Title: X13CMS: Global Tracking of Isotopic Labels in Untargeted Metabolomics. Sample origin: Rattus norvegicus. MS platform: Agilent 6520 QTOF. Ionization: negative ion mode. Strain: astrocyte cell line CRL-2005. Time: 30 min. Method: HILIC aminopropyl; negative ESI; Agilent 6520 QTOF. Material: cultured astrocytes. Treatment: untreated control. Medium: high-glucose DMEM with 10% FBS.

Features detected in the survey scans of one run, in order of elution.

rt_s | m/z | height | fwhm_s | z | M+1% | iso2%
1085 | 785.936 | 2.9e3 | 7 | - | - | -
1085 | 1031.905 | 2.6e3 | 18 | - | - | -
1085 | 736.915 | 2.4e3 | 25 | - | - | -
1085 | 1316.871 | 2.4e3 | 23 | 1 | 108 | -
1085 | 978.951 | 2.3e3 | 7 | - | - | -
1085 | 1123.881 | 2.3e3 | 14 | - | - | -
1085 | 1118.920 | 2.3e3 | 7 | - | - | -
1085 | 982.916 | 2.3e3 | 9 | - | - | -
1085 | 1071.883 | 2.2e3 | 8 | - | - | -
1085 | 849.414 | 2.2e3 | 24 | - | - | -
1086 | 503.943 | 3.6e3 | 30 | - | - | -
1086 | 961.981 | 3.5e3 | 15 | - | - | -
1086 | 895.962 | 3.0e3 | 8 | - | - | -
1086 | 1124.938 | 2.8e3 | 13 | - | - | -
1086 | 1048.936 | 2.5e3 | 7 | - | - | -
1086 | 903.431 | 2.4e3 | 35 | - | - | -
1086 | 1037.437 | 2.3e3 | 10 | - | - | -
1086 | 977.935 | 2.2e3 | 8 | - | - | -
1087 | 890.905 | 8.3e3 | 68 | - | - | -
1087 | 821.968 | 3.2e3 | 15 | - | - | -
1087 | 931.908 | 3.1e3 | 52 | - | - | -
1087 | 962.959 | 2.9e3 | 22 | - | - | -
1087 | 974.909 | 2.6e3 | 38 | - | - | -
1087 | 891.420 | 2.4e3 | 19 | - | - | -
1087 | 1029.879 | 2.4e3 | 14 | - | - | -
1087 | 1234.860 | 2.4e3 | 12 | - | - | -
1087 | 932.421 | 2.2e3 | 11 | - | - | -
1088 | 808.904 | 9.8e3 | 75 | - | - | -
1088 | 888.906 | 7.2e3 | 75 | 1 | 61 | -
1088 | 669.977 | 3.6e3 | 58 | - | - | -
1088 | 848.906 | 3.5e3 | 44 | - | - | -
1088 | 1205.883 | 2.7e3 | 27 | 1 | 97 | -
1088 | 1102.936 | 2.6e3 | 10 | - | - | -
1088 | 877.885 | 2.4e3 | 15 | - | - | -
1088 | 972.415 | 2.4e3 | 21 | - | - | -
1088 | 890.414 | 2.3e3 | 16 | - | - | -
1089 | 667.983 | 6.4e3 | 21 | - | - | -
1089 | 447.983 | 4.4e3 | 82 | - | - | -
1089 | 611.988 | 4.2e3 | 38 | - | - | -
1089 | 915.959 | 3.6e3 | 61 | - | - | -
